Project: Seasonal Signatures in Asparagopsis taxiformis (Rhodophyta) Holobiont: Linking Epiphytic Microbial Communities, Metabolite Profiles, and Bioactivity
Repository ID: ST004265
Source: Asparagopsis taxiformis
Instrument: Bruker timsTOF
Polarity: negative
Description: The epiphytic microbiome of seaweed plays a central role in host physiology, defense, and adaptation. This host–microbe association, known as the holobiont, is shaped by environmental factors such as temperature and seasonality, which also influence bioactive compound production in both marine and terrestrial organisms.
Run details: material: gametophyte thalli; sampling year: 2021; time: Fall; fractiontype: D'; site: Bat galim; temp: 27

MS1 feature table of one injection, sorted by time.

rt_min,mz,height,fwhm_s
11.00,421.149,2.0e3,105
11.00,849.571,1.9e3,11
11.00,343.268,1.8e3,58
11.00,691.482,1.8e3,13
11.00,631.288,1.8e3,27
11.00,753.547,1.8e3,11
11.00,705.096,1.7e3,8
11.00,591.431,1.6e3,45
11.00,755.564,1.6e3,27
11.00,749.539,1.6e3,31
11.00,681.484,1.5e3,15
11.00,667.309,1.5e3,9
11.00,719.779,1.4e3,8
11.00,697.406,1.4e3,14
11.03,723.454,5.7e3,73
11.03,729.626,5.1e3,47
11.03,452.018,4.9e3,8
11.03,221.067,4.4e3,56
11.03,419.151,4.3e3,29
11.03,525.310,3.8e3,65
11.03,755.528,3.7e3,28
11.03,765.555,3.4e3,31
11.03,479.305,3.4e3,67
11.03,127.001,3.1e3,58
11.03,788.672,3.1e3,56
11.03,539.326,3.0e3,56
11.03,230.831,2.8e3,76
11.03,845.636,2.7e3,39
11.03,466.033,2.6e3,8
11.03,719.600,2.5e3,21
11.03,699.631,2.3e3,39
11.03,171.103,2.3e3,64
11.03,755.426,1.8e3,31
11.03,680.477,1.6e3,14
11.03,253.093,1.4e3,28
11.03,715.421,1.4e3,32
11.06,682.333,5.4e3,10
11.06,485.271,3.9e3,28
11.06,759.616,3.7e3,71
11.06,737.470,3.4e3,44
11.06,310.825,3.4e3,7
11.06,308.827,2.8e3,8
11.06,523.393,2.6e3,84
11.06,237.099,1.9e3,49
11.06,365.219,1.9e3,51
11.06,764.577,1.5e3,29
11.06,746.346,1.5e3,15
11.09,380.714,6.0e3,47
11.09,174.841,4.7e3,15
11.09,383.175,2.6e3,58
11.09,141.017,2.3e3,49
11.09,298.276,1.5e3,6
11.12,170.845,6.2e3,15
11.12,791.544,4.2e3,39
11.12,692.265,3.6e3,6
11.12,527.337,3.0e3,8
11.12,735.527,2.9e3,56
11.12,383.353,2.5e3,15
11.14,711.422,3.7e3,6
11.14,655.160,3.4e3,6
11.14,677.205,2.9e3,6
11.14,681.202,2.6e3,6
11.14,597.489,2.4e3,28
11.17,130.944,3.7e3,37
11.17,292.891,1.2e3,7
11.19,557.285,5.4e3,6
11.19,343.020,4.6e3,7
11.19,559.283,3.8e3,6
11.19,688.492,1.9e3,32
11.19,343.231,1.6e3,6
11.21,621.437,2.9e3,7
11.21,575.432,2.3e3,8
11.21,598.542,1.8e3,10
11.23,302.988,3.9e3,13
11.23,254.987,2.1e3,10
11.25,118.918,4.8e3,69
11.25,311.117,2.4e3,87
11.30,529.354,4.7e3,7
11.33,529.463,2.8e3,71
11.36,391.021,4.3e3,10
11.36,708.253,1.8e3,6
11.36,353.343,1.6e3,9
11.39,476.276,4.6e3,11
11.39,496.282,3.7e3,13
11.39,556.302,2.6e3,17
11.39,703.301,2.1e3,12
11.39,799.556,1.6e3,21
11.41,298.239,3.0e3,5
11.41,405.037,2.3e3,11
11.41,332.297,1.8e3,7
11.47,236.106,1.3e3,9
11.55,234.921,2.9e3,16
11.55,695.428,2.5e3,8
11.55,674.287,1.3e3,11
11.61,174.954,2.5e3,17
11.63,154.947,4.9e3,40
11.63,374.860,2.5e3,13
11.63,156.943,1.8e3,17
11.63,254.927,1.4e3,11
11.65,237.916,5.8e3,16
11.67,376.856,5.0e3,12
11.67,378.852,3.9e3,12
11.67,239.912,3.1e3,15
11.67,135.895,2.4e3,37
11.67,316.889,2.3e3,16
11.69,118.925,6.0e3,13
11.69,240.908,5.7e3,13
11.69,200.893,4.0e3,12
11.69,380.848,1.8e3,10
11.69,382.842,1.7e3,8
11.69,256.923,1.5e3,10
11.69,290.904,1.5e3,10
11.69,416.814,1.5e3,4
11.71,180.941,4.1e3,12
11.71,298.879,3.1e3,11
11.71,100.968,2.8e3,14
11.71,300.874,2.4e3,9
11.71,303.036,1.6e3,7
11.71,152.940,1.3e3,8
11.72,336.849,1.3e3,7
11.74,176.949,3.8e3,21
11.74,158.939,3.7e3,13
11.74,314.893,2.0e3,20
11.74,160.935,1.7e3,7
11.74,525.211,1.5e3,9
11.74,356.848,1.1e3,5
11.76,198.897,3.0e3,21
11.78,196.903,2.5e3,70
11.78,134.973,2.5e3,57
11.81,274.880,1.9e3,15
11.81,138.875,1.4e3,6
11.83,156.955,1.9e3,11
11.88,119.947,1.9e3,12
11.88,116.973,1.8e3,17
11.88,368.836,1.5e3,10
11.90,246.898,4.9e3,17
11.90,204.913,3.2e3,55
11.92,352.862,5.8e3,22
11.92,286.891,4.1e3,16
11.92,180.926,2.5e3,19
11.92,248.895,1.8e3,14
11.92,288.888,1.6e3,10
11.93,118.952,4.9e3,22
11.96,120.949,1.6e3,14
11.96,498.819,1.6e3,12
11.98,392.856,3.6e3,25
11.98,394.853,1.6e3,27
11.98,475.178,1.5e3,8
12.00,350.870,4.1e3,44
12.00,238.870,1.8e3,14
12.00,178.903,1.6e3,43
12.00,237.871,1.6e3,11
12.00,556.797,1.5e3,35
12.00,234.872,1.4e3,14
12.02,240.871,2.6e3,17
12.05,114.934,4.8e3,51
12.05,434.856,3.0e3,37
12.05,160.893,1.9e3,11
12.07,310.878,3.8e3,42
12.07,162.894,2.4e3,18
12.07,840.699,1.7e3,19
12.07,156.895,1.4e3,8
12.09,640.783,2.6e3,22
12.09,474.849,1.8e3,35
12.09,673.767,1.7e3,17
12.09,159.894,1.4e3,12
12.11,456.835,4.0e3,30
12.11,628.771,2.2e3,27
12.11,522.807,2.1e3,33
12.11,646.788,1.9e3,18
12.11,573.812,1.9e3,12
12.11,587.800,1.7e3,16
12.11,256.927,1.6e3,17
12.11,626.793,1.6e3,11
12.11,652.789,1.4e3,21
12.13,140.978,3.7e3,49
12.13,428.860,2.5e3,19
12.13,381.877,2.3e3,18
12.13,216.935,2.1e3,14
12.13,322.898,1.9e3,13
12.13,115.921,1.6e3,16
12.13,192.912,1.6e3,35
12.13,758.752,1.5e3,15
12.13,534.821,1.5e3,18
12.15,824.725,5.2e3,23
12.15,416.842,4.8e3,36
12.15,195.906,4.6e3,47
12.15,579.812,3.7e3,20
12.15,244.906,2.8e3,45
12.15,930.689,2.2e3,24
12.15,361.883,1.8e3,16
12.15,373.886,1.6e3,27
12.15,468.854,1.6e3,14
12.16,376.907,3.5e3,33
12.16,384.877,3.2e3,25
12.16,540.822,2.5e3,26
12.16,362.891,2.4e3,19
12.16,414.866,1.8e3,16
12.16,390.832,1.7e3,24
12.16,734.736,1.6e3,21
